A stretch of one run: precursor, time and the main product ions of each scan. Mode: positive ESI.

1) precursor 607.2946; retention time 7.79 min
67.0547,0.03
69.0699,0.03
89.0600,0.10
116.9680,0.12
121.9224,0.03
153.0559,0.03
184.0735,0.22
195.0359,0.18
217.0177,1.00
218.0206,0.04
231.0055,0.03
332.7507,0.03
413.2655,0.53
414.2697,0.05

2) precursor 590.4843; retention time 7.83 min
81.0705,0.02
86.0970,0.04
104.1072,0.27
184.0733,0.05
195.0358,0.05
396.4556,1.00
397.4584,0.10

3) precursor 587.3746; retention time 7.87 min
92.0227,0.06
116.9681,0.31
117.9716,0.02
195.0358,0.33
196.0395,0.10
217.0177,1.00
218.0220,0.02
393.0353,0.25
393.3455,0.22

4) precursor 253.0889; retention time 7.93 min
59.0612,1.00
108.9267,0.41
116.9681,0.53
126.9369,0.09
132.9627,0.10
150.9559,0.02
150.9727,0.03
168.9839,0.26
195.0359,0.41
211.0312,0.04

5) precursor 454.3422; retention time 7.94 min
57.0704,0.02
92.0211,0.09
189.0158,0.03
301.1406,0.11
404.3491,0.03
413.2653,1.00
414.2679,0.15
418.3649,0.81
419.3670,0.04
454.3421,0.38

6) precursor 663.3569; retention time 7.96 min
57.0705,0.07
146.0075,0.03
184.0727,0.09
217.0177,1.00
327.0772,0.19
349.3645,0.04
383.1410,0.22
427.6900,0.04
439.2030,0.28
469.3283,0.70
495.2651,0.42
551.3287,0.07
607.3886,0.19
638.5606,0.04

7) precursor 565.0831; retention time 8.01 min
89.0602,0.05
116.9680,0.66
118.9838,0.04
133.0650,0.02
152.9890,0.02
159.0145,0.03
184.8557,0.03
195.0358,1.00
268.9499,0.06
310.9970,0.05
329.0067,0.09
353.0426,0.03
371.0537,0.58
372.0576,0.03

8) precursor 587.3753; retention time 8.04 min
92.0229,0.03
116.9681,0.22
195.0362,0.23
196.0389,0.06
217.0176,1.00
250.1759,0.02
393.0358,0.26
393.3438,0.17

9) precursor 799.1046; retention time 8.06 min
86.0968,0.04
184.0731,0.31
217.0176,1.00
411.0463,0.27

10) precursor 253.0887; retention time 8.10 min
59.0611,1.00
108.9268,0.32
116.9681,0.49
126.9369,0.06
132.9630,0.09
150.9557,0.03
168.9838,0.24
193.0025,0.04
195.0360,0.47
211.0311,0.02

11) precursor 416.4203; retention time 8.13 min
70.0971,0.03
85.0654,0.04
102.0548,0.04
119.0858,0.08
120.0887,0.06
127.1114,0.04
137.0457,0.14
257.0361,0.04
268.2990,1.00
269.3026,0.05
294.0302,0.04
296.3294,0.04
311.3052,0.59
338.1245,0.04

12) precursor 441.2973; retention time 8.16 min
57.0708,0.07
58.0660,0.04
59.0498,0.04
71.0862,0.11
83.0495,0.04
87.0443,0.08
92.0238,0.06
95.0864,0.06
101.0602,0.05
111.0443,0.08
129.0547,0.09
176.1182,0.06
370.0675,0.06
441.2960,1.00

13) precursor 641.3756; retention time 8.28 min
116.9681,0.73
134.9784,0.02
152.9888,0.03
195.0359,1.00
196.0397,0.03
361.2321,0.13

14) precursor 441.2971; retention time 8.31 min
57.0705,0.11
71.0861,0.15
85.1015,0.09
87.0447,0.16
92.0232,0.20
101.0601,0.15
111.0443,0.10
129.0546,0.26
147.0650,0.13
258.7446,0.06
374.1913,0.07
441.2952,1.00

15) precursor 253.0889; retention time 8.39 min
59.0612,1.00
81.0703,0.03
108.9268,0.39
116.9681,0.45
126.9373,0.05
132.9628,0.11
134.9787,0.02
150.9557,0.04
168.9837,0.22
193.0022,0.03
195.0359,0.43

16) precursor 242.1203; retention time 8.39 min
79.9928,0.02
89.1106,0.02
92.0235,0.10
93.0578,0.03
98.9758,0.12
104.9924,0.02
106.0652,0.31
116.9860,0.08
117.0224,0.03
201.0440,0.03
242.1202,1.00

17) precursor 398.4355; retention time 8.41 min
57.0705,0.03
59.0500,0.01
71.0860,0.02
72.0814,0.16
85.1017,0.02
86.0970,0.10
92.0217,0.06
95.0854,0.01
323.3289,0.03
380.3851,0.02
380.4257,0.20
398.4340,1.00

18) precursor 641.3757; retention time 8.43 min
116.9681,0.74
134.9785,0.03
195.0359,1.00
196.0394,0.02
361.2328,0.12

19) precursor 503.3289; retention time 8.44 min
57.0707,0.25
59.0606,0.03
92.0233,0.11
208.9563,0.03
251.0463,1.00
307.1088,0.78
335.1385,0.25
363.1718,0.43
364.1747,0.04
391.2029,0.63
408.8610,0.03
447.2655,0.53
448.2688,0.05
503.3266,0.59

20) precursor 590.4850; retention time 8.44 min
116.9681,0.92
134.9784,0.11
152.9890,0.05
195.0359,1.00
237.0826,1.00
238.0859,0.05
354.4087,0.33
355.4124,0.05

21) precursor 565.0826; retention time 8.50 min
89.0602,0.07
116.9681,0.61
118.9837,0.04
133.0859,0.03
159.0149,0.02
184.8558,0.03
195.0360,1.00
268.9491,0.06
310.9959,0.05
329.0073,0.09
353.0422,0.02
354.4096,0.05
371.0539,0.53
372.0588,0.03

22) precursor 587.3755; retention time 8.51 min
92.0227,0.06
116.9682,0.14
195.0359,0.18
196.0394,0.03
217.0179,1.00
354.4089,0.03
393.0359,0.24
393.3443,0.25

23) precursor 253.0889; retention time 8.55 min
59.0612,1.00
81.0704,0.03
92.0206,0.02
95.0858,0.05
108.9268,0.51
116.9681,0.49
126.9373,0.09
132.9629,0.14
150.9556,0.03
150.9734,0.02
168.9839,0.31
193.0034,0.05
195.0358,0.41
211.0322,0.02

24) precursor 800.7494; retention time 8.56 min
86.0969,0.08
92.0218,0.05
124.9998,0.05
184.0732,0.38
185.0766,0.05
203.1431,0.04
217.0180,0.16
218.0215,0.06
219.1740,1.00
354.4087,0.85
355.4120,0.07
411.0447,0.03
781.5560,0.03

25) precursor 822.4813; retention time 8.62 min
58.0225,0.01
94.0467,0.01
102.0588,0.01
184.0735,0.12
239.0006,0.01
355.8297,0.01
822.4805,1.00

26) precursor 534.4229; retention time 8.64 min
88.0761,0.03
92.0192,0.04
116.9681,0.67
195.0360,1.00
196.0396,0.03
340.3935,0.21

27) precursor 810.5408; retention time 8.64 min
60.0814,0.03
86.0970,0.19
124.9999,0.11
184.0732,1.00
810.5411,0.14

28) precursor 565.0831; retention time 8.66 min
89.0602,0.06
116.9681,0.59
118.9836,0.05
133.0860,0.04
134.9781,0.03
159.0149,0.03
184.8556,0.03
195.0360,1.00
196.0396,0.03
268.9487,0.07
310.9967,0.05
329.0065,0.10
371.0539,0.63
372.0560,0.03

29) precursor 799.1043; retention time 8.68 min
86.0969,0.03
92.0218,0.03
184.0731,0.12
217.0177,1.00
411.0465,0.26

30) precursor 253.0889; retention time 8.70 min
59.0611,1.00
92.0230,0.03
108.9268,0.32
116.9681,0.41
126.9370,0.06
132.9629,0.08
150.9556,0.04
168.9836,0.23
193.0023,0.04
195.0359,0.49

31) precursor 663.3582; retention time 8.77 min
57.0707,0.07
125.0757,0.03
217.0178,1.00
218.0210,0.04
327.0779,0.26
327.8164,0.03
383.1397,0.26
439.2042,0.25
447.6654,0.03
469.3280,0.59
495.2648,0.37
541.5416,0.03
551.3265,0.18
607.3894,0.22

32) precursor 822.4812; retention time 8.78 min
86.0969,0.06
90.0202,0.01
92.0229,0.04
125.0002,0.02
126.8497,0.01
146.9814,0.01
184.0732,0.23
219.1737,0.01
411.2192,0.01
639.4951,0.03
660.4656,0.01
804.5465,0.01
822.4795,1.00

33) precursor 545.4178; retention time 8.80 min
59.0611,0.04
92.0187,0.02
92.0243,0.02
100.1127,0.06
104.1071,0.02
116.9682,0.02
195.0362,0.04
265.1770,0.04
273.1811,0.11
295.2241,0.40
321.2405,0.04
351.1555,0.01
527.4072,0.02
545.4172,1.00

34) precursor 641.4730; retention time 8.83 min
59.0605,0.03
116.9682,0.33
195.0360,0.51
325.2101,0.04
359.2162,0.06
361.2320,1.00
362.2360,0.07
641.4733,0.62

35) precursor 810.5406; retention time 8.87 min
60.0816,0.03
86.0969,0.19
124.9998,0.11
184.0732,1.00
185.0766,0.02
810.5365,0.11

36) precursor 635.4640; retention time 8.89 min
59.0611,0.73
92.0229,0.14
195.0358,0.03
217.0183,0.05
275.2004,0.03
306.9861,0.03
337.2021,0.04
355.2139,0.13
373.2260,0.11
374.8835,0.03
441.2966,0.05
463.3065,0.03
561.7234,0.03
635.4659,1.00

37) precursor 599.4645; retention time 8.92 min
57.0705,0.01
59.0611,0.02
71.0861,0.01
73.0288,0.01
81.0705,0.01
83.0860,0.01
89.0603,0.01
92.0202,0.01
95.0859,0.01
166.9769,0.01
182.9749,0.01
307.2855,0.01
581.4534,0.01
599.4641,1.00

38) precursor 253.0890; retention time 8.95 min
59.0612,1.00
108.9268,0.25
116.9682,0.42
126.9371,0.04
132.9630,0.05
150.9557,0.03
168.9840,0.14
195.0361,0.44
211.0311,0.02

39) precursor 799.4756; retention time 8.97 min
86.0969,0.18
92.0233,0.04
125.0002,0.08
184.0731,1.00
185.0770,0.06
217.0177,0.81
218.0225,0.03
237.0493,0.20
283.0103,0.21
411.0472,0.21
489.1796,0.07
780.5547,0.07
781.5536,0.06
799.4742,0.82

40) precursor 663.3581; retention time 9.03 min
57.0706,0.05
92.0203,0.07
209.8577,0.03
217.0179,1.00
224.2586,0.04
327.0772,0.23
356.0445,0.04
383.1394,0.21
439.1999,0.23
469.3278,0.58
470.3323,0.07
495.2656,0.40
551.3241,0.13
607.3947,0.21

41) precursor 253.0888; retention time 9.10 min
59.0612,1.00
108.9268,0.43
116.9682,0.48
126.9370,0.05
132.9629,0.15
150.9555,0.02
168.9839,0.26
193.0026,0.04
195.0361,0.39
211.0309,0.02

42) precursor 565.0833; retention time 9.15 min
89.0602,0.06
116.9681,0.62
118.9840,0.03
133.0860,0.02
159.0149,0.02
184.8560,0.03
195.0360,1.00
196.0395,0.02
268.9494,0.06
310.9966,0.05
329.0068,0.09
353.0426,0.02
371.0540,0.55
372.0577,0.03

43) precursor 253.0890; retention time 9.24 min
59.0612,1.00
108.9268,0.40
116.9681,0.52
126.9372,0.06
132.9630,0.12
150.9552,0.03
150.9737,0.02
168.9838,0.26
195.0362,0.40
211.0304,0.02

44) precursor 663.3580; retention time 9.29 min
57.0706,0.06
211.2295,0.03
215.1654,0.03
217.0177,1.00
314.7918,0.03
327.0767,0.15
383.1404,0.19
439.2023,0.18
469.3273,0.64
470.3317,0.07
473.4819,0.04
495.2648,0.26
551.3267,0.14
607.3893,0.13

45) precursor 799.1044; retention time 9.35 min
184.0730,0.14
217.0178,1.00
411.0465,0.29

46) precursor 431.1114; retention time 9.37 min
58.0658,0.02
92.0199,0.06
116.9681,1.00
133.0646,0.03
134.9783,0.07
167.0703,0.03
195.0359,0.85
237.0825,0.68

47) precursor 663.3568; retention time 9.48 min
57.0706,0.07
86.0968,0.04
184.0734,0.46
185.0748,0.03
195.0363,0.03
217.0177,1.00
327.0784,0.18
383.1414,0.17
439.2036,0.20
469.3287,0.59
470.3330,0.07
495.2650,0.40
551.3242,0.11
607.3920,0.12

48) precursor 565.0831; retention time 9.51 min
89.0602,0.06
116.9681,0.57
118.9838,0.04
133.0861,0.03
134.9780,0.03
159.0152,0.03
184.8560,0.03
195.0360,1.00
196.0393,0.03
268.9492,0.08
310.9962,0.05
329.0077,0.09
371.0540,0.59
372.0579,0.04

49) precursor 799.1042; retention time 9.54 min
86.0968,0.04
92.0221,0.05
184.0732,0.25
217.0177,1.00
411.0461,0.27

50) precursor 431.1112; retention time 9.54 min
57.0706,0.05
69.0706,0.03
90.9769,0.05
116.9681,1.00
134.9790,0.09
152.9888,0.02
165.0909,0.03
167.0701,0.11
185.1474,0.02
195.0359,0.80
237.0827,0.86
238.0866,0.03

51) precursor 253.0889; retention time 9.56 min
59.0612,1.00
92.0237,0.05
108.9268,0.48
116.9681,0.53
126.9369,0.07
132.9627,0.13
150.9559,0.04
168.9839,0.29
195.0360,0.43

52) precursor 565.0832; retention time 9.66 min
58.0659,0.03
89.0603,0.05
116.9682,0.58
118.9838,0.04
159.0147,0.03
184.8557,0.03
195.0360,1.00
196.0391,0.04
268.9496,0.08
310.9961,0.05
329.0070,0.09
370.4041,0.08
371.0540,0.63
372.0570,0.04

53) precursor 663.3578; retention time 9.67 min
57.0705,0.04
86.0964,0.03
184.0727,0.21
217.0175,1.00
327.0773,0.14
383.1396,0.16
439.2004,0.24
469.3282,0.60
470.3292,0.05
495.2669,0.28
496.2695,0.03
551.3260,0.05
607.3892,0.17
660.5868,0.03

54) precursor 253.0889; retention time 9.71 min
59.0612,1.00
108.9268,0.48
116.9682,0.55
126.9372,0.06
132.9630,0.12
150.9554,0.04
150.9733,0.04
168.9839,0.29
193.0025,0.05
195.0361,0.46
211.0302,0.04

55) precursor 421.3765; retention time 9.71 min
57.0708,0.02
71.0864,0.06
73.0291,0.02
83.0220,0.02
83.9718,0.02
92.0225,0.09
111.1008,0.02
149.0229,0.02
164.8080,0.02
318.3131,0.02
340.3929,0.04
376.2596,0.09
421.3764,1.00

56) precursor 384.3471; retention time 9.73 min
57.0705,0.12
58.0658,0.21
60.0450,0.09
69.0703,0.04
71.0861,0.08
81.0704,0.04
86.0604,0.13
95.0857,0.03
103.0756,0.11
117.0544,0.10
132.0654,0.29
282.3152,0.03
342.3720,0.05
384.3456,1.00

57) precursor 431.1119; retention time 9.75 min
85.0651,0.02
90.9768,0.02
92.0198,0.07
92.0251,0.03
116.9681,1.00
134.9787,0.03
195.0361,0.87
237.0825,0.77
238.0867,0.04

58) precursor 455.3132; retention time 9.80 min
57.0707,0.10
69.0797,0.04
71.0861,0.06
89.0602,0.05
229.2324,0.04
301.1419,0.08
302.1429,0.07
413.2651,1.00
414.2696,0.64
455.3105,0.63

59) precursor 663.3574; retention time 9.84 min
57.0707,0.05
217.0178,1.00
299.2201,0.03
327.0765,0.16
329.1701,0.03
383.1404,0.11
409.7127,0.02
439.2011,0.16
469.3287,0.55
469.3891,0.05
470.3278,0.05
495.2668,0.32
551.3255,0.09
607.3881,0.13

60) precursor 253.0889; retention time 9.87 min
59.0612,1.00
108.9267,0.40
116.9682,0.52
126.9371,0.08
132.9629,0.10
168.9838,0.29
193.0026,0.02
195.0360,0.46
211.0320,0.04

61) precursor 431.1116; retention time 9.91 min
90.9770,0.03
92.0234,0.04
116.9682,0.96
134.9786,0.10
195.0361,1.00
237.0828,0.72

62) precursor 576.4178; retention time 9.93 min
57.0707,0.09
67.0548,0.02
251.0463,0.63
252.0495,0.04
307.1089,0.58
308.1121,0.04
363.1716,1.00
364.1738,0.06
419.2337,0.34
420.2368,0.03
475.2967,0.58
476.3003,0.07
520.3549,0.70
521.3554,0.07

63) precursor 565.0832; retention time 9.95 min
59.0611,0.04
89.0601,0.12
116.9681,0.62
118.9838,0.04
133.0861,0.05
184.8562,0.05
195.0360,1.00
268.9489,0.07
310.9956,0.07
329.0071,0.09
370.4044,0.10
371.0543,0.70
372.0570,0.04
547.3359,0.05

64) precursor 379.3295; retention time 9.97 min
71.0861,0.02
83.0221,1.00
89.0600,0.08
92.0205,0.02
264.2694,0.02
296.3312,0.13
319.2975,0.16
339.3372,0.04
379.3295,0.57

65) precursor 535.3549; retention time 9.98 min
57.0707,0.16
59.0608,0.02
116.9679,0.02
195.0360,0.04
251.0462,1.00
252.0506,0.04
307.1090,0.63
308.1130,0.05
363.1714,0.91
364.1747,0.08
419.2339,0.48
420.2374,0.05
475.2967,0.49
476.2993,0.06

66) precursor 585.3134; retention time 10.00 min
59.0611,0.03
73.0291,0.02
89.0600,0.05
111.0922,0.03
116.9682,0.68
195.0360,1.00
228.0465,0.03
299.1390,0.03

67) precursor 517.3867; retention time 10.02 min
57.0707,0.10
59.0611,0.16
104.1075,0.12
245.1509,1.00
251.0461,0.42
252.0499,0.09
295.2241,0.21
307.1084,0.26
308.1116,0.07
363.1706,0.35
364.1737,0.16
419.2328,0.16
420.2358,0.09
475.2947,0.13

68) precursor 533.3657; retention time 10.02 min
59.0612,0.16
81.0704,0.02
95.0857,0.02
116.9681,0.49
134.9785,0.04
194.0522,0.03
195.0360,1.00
196.0395,0.02
235.0783,0.34
475.3121,0.11
497.4374,0.03

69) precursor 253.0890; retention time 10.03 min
59.0612,1.00
81.0705,0.02
108.9267,0.06
116.9681,0.35
168.9839,0.04
195.0360,0.42

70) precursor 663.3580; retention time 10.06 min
57.0707,0.03
59.0611,0.05
92.0195,0.07
217.0178,1.00
327.0768,0.10
383.1397,0.07
439.2043,0.11
469.3281,0.65
470.3325,0.06
495.2661,0.17
551.3283,0.03
607.3939,0.06

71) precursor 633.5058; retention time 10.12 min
59.0611,0.09
81.0705,0.01
86.0969,0.01
92.0232,0.03
95.0859,0.01
320.2216,0.01
337.2361,0.03
339.2508,0.11
340.2579,0.01
351.2494,0.01
353.2651,0.23
354.2720,0.01
438.5020,0.01
633.5060,1.00

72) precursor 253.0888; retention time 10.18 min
59.0612,1.00
81.0704,0.03
108.9268,0.23
116.9681,0.47
126.9372,0.04
132.9629,0.07
150.9555,0.03
168.9839,0.16
193.0029,0.03
195.0360,0.47
211.0316,0.02

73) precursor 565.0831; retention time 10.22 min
89.0602,0.07
116.9681,0.55
118.9839,0.03
133.0859,0.02
134.9783,0.02
159.0152,0.03
184.8558,0.03
195.0359,1.00
268.9496,0.06
310.9970,0.06
329.0068,0.10
353.0429,0.02
371.0539,0.66
372.0557,0.03

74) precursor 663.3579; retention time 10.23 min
92.0213,0.06
217.0177,1.00
218.0216,0.02
327.0781,0.06
383.1403,0.07
439.2006,0.09
469.3282,0.60
470.3313,0.07
495.2657,0.14
551.3260,0.05
607.3877,0.07

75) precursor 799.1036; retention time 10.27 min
184.0732,0.16
217.0177,1.00
411.0464,0.28

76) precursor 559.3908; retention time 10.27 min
57.0707,0.06
92.0220,0.11
100.1124,0.10
147.1163,0.03
185.0358,0.12
261.0673,0.19
279.0779,0.25
317.1301,0.11
335.1401,0.51
391.2027,0.94
392.2040,0.04
447.2657,0.47
503.3275,1.00
504.3300,0.10

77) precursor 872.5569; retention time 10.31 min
86.0969,0.20
124.9999,0.11
184.0731,1.00
872.5565,0.12

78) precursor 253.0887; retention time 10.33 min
59.0612,1.00
92.0189,0.03
108.9267,0.38
116.9681,0.54
126.9373,0.06
132.9630,0.12
150.9553,0.03
168.9837,0.29
193.0028,0.03
195.0360,0.48
211.0310,0.02

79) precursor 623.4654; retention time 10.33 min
57.0706,0.11
67.0549,0.02
81.0704,0.02
95.0857,0.03
159.0318,0.03
242.1045,0.12
243.0895,0.09
252.0904,0.03
326.1627,0.33
588.4304,0.03
606.4392,1.00
607.4412,0.16

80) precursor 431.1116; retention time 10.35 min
92.0193,0.02
92.0241,0.04
116.9681,1.00
134.9781,0.11
152.9894,0.03
165.0910,0.09
195.0359,0.86
237.0826,0.74

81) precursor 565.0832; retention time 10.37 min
89.0602,0.06
116.9681,0.61
118.9837,0.04
133.0858,0.03
159.0148,0.03
184.8549,0.03
195.0359,1.00
196.0391,0.03
268.9494,0.08
310.9960,0.05
329.0064,0.10
353.0435,0.03
371.0539,0.67
372.0566,0.04

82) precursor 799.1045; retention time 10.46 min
184.0733,0.15
217.0177,1.00
218.0211,0.03
411.0464,0.25

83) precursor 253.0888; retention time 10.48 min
59.0612,1.00
108.9268,0.44
116.9681,0.50
126.9371,0.07
132.9628,0.12
168.9839,0.25
193.0032,0.03
195.0359,0.45
211.0309,0.04

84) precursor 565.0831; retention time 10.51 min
89.0602,0.06
116.9681,0.64
118.9837,0.04
133.0857,0.03
159.0147,0.03
184.8560,0.04
192.8976,0.03
195.0359,1.00
196.0393,0.03
268.9496,0.08
310.9963,0.06
329.0071,0.10
371.0539,0.74
372.0584,0.05

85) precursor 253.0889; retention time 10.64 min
59.0612,1.00
92.0231,0.03
108.9268,0.39
116.9682,0.54
126.9371,0.06
132.9630,0.15
134.9785,0.03
150.9555,0.03
168.9839,0.30
193.0030,0.02
195.0360,0.42
211.0313,0.04

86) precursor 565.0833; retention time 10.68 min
89.0603,0.04
116.9681,0.62
118.9838,0.04
134.9786,0.03
159.0146,0.03
184.8556,0.03
192.8980,0.02
195.0360,1.00
268.9492,0.07
310.9966,0.06
329.0066,0.10
353.0437,0.03
371.0540,0.69
372.0573,0.04

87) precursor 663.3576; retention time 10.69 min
79.8785,0.03
92.0218,0.09
104.0918,0.02
217.0177,1.00
268.7892,0.02
327.0766,0.12
383.1413,0.16
393.0453,0.02
437.7238,0.02
439.2028,0.12
469.3280,0.54
495.2658,0.26
551.3292,0.05
607.3894,0.11

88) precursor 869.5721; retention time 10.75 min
86.0969,0.14
125.0000,0.07
184.0732,1.00
675.5432,0.11
676.5430,0.03

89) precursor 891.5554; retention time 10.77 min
67.0548,0.05
69.0521,0.04
86.0969,0.38
146.9821,0.34
184.0728,0.05
186.9534,0.04
196.1320,0.04
228.7875,0.04
514.4590,0.94
638.4534,0.31
697.5258,1.00
698.5277,0.16

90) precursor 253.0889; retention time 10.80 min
59.0612,1.00
108.9268,0.30
116.9681,0.47
126.9369,0.05
132.9628,0.10
150.9559,0.03
168.9839,0.20
193.0028,0.02
195.0360,0.44

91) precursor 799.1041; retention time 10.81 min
86.0968,0.12
124.9997,0.03
184.0731,0.45
185.0763,0.02
217.0177,1.00
411.0462,0.22

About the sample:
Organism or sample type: Homo sapiens
Instrument: Q-Exactive MS
Study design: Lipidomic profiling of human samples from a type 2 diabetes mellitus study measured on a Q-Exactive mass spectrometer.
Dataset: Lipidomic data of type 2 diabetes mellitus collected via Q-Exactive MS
